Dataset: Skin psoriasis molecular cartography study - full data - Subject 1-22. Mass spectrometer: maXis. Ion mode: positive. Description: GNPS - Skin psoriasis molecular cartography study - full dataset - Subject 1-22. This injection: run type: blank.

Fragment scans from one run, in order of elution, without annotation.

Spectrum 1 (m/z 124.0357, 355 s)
(113.9629 18%), (124.0389 100%)

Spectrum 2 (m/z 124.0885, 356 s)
(123.0885 11%), (124.0341 25%), (124.0863 100%)

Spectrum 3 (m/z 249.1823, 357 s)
(103.0532 19%), (125.1326 13%), (193.1217 28%), (227.0188 16%), (227.9847 8%), (232.0113 16%), (249.1849 100%)

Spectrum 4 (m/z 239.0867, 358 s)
(95.0893 23%), (137.0736 19%), (146.0432 5%), (221.1388 10%), (239.0898 100%)

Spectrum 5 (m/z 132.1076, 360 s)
(86.0952 100%)

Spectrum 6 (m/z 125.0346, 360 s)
(102.9662 75%), (113.0562 100%)

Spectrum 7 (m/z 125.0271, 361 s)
(84.9588 100%)

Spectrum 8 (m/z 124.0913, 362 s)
(108.0523 100%)

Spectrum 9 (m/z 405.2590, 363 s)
(125.0805 12%), (168.9742 6%), (234.9310 6%), (261.0562 11%), (297.0779 7%), (346.1853 11%), (347.1666 7%), (361.1376 7%), (403.3674 15%), (405.2600 100%)

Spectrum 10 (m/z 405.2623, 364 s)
(164.9298 18%), (180.0463 6%), (191.0702 5%), (247.1159 22%), (284.2466 10%), (297.9796 13%), (305.2455 10%), (316.9363 14%), (403.3598 26%), (405.2603 100%)

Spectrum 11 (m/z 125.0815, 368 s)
(124.0146 5%), (124.0386 24%), (124.0868 100%), (125.0327 26%), (125.0750 91%)

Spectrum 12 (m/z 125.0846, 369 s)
(84.9602 32%), (107.0564 37%), (107.0875 21%), (116.9719 19%), (125.0861 100%)

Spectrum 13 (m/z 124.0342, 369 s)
(95.0487 18%), (113.9602 9%), (124.0348 100%)

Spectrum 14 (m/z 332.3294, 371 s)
(91.0528 100%), (164.8650 55%), (187.8154 17%), (208.1280 47%), (214.0418 79%), (245.0338 54%), (273.0317 54%)

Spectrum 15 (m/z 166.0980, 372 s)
(84.9639 13%), (124.0883 9%), (166.0977 100%)

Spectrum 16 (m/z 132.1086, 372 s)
(86.0941 100%), (109.0460 55%), (115.9670 61%)

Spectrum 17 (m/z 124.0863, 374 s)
(116.9729 4%), (124.0867 100%)

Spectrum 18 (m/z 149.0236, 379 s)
(122.0387 21%), (149.0251 100%)

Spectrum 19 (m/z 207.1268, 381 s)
(162.0080 12%), (165.1067 7%), (165.1615 3%), (166.1003 6%), (179.1437 4%), (189.1618 9%), (190.8438 9%), (207.1252 100%)

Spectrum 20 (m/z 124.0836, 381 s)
(123.0861 11%), (124.0379 25%), (124.0869 100%), (124.1208 3%)

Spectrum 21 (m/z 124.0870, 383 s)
(123.0945 11%), (123.9495 10%), (124.0411 16%), (124.0874 100%)

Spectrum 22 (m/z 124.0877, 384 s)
(84.0436 4%), (124.0873 100%)

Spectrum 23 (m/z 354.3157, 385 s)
(113.0212 15%), (127.1418 13%), (131.0897 22%), (223.0936 19%), (250.7990 14%), (311.2701 12%), (331.2312 12%), (331.3038 97%), (332.2964 26%), (333.0299 16%), (333.3015 19%), (349.3098 15%), (351.3063 14%), (354.3188 100%)

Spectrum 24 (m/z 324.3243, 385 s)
(145.0659 13%), (151.1489 16%), (184.2084 14%), (185.1656 19%), (220.0877 13%), (220.9295 16%), (241.1997 11%), (265.2483 8%), (282.1680 11%), (285.2770 21%), (296.0572 11%), (307.2552 15%), (324.3242 100%)

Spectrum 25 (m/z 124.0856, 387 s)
(90.9495 2%), (124.0875 100%)

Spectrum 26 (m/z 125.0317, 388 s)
(124.0350 27%), (124.0862 100%), (125.0293 10%), (125.0804 12%)

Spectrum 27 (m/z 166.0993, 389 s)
(124.0843 39%), (125.0780 15%), (148.0892 11%), (149.0484 13%), (166.0985 100%)

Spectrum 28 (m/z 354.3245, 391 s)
(131.0877 20%), (177.0180 8%), (231.2137 7%), (251.2646 8%), (255.1235 7%), (281.0907 8%), (286.8231 13%), (306.1302 7%), (313.2997 14%), (314.2935 10%), (331.2985 97%), (332.3101 34%), (350.3152 8%), (354.3203 100%)

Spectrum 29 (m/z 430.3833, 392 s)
(169.0329 9%), (185.0233 11%), (195.0635 9%), (280.9169 12%), (284.2455 8%), (295.1957 7%), (311.2959 100%), (312.2889 21%), (325.3313 30%), (326.3330 18%), (357.2293 9%), (375.2930 7%), (409.2756 12%), (430.3896 66%)

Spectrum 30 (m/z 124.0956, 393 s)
(123.0881 5%), (124.0386 18%), (124.0871 100%)
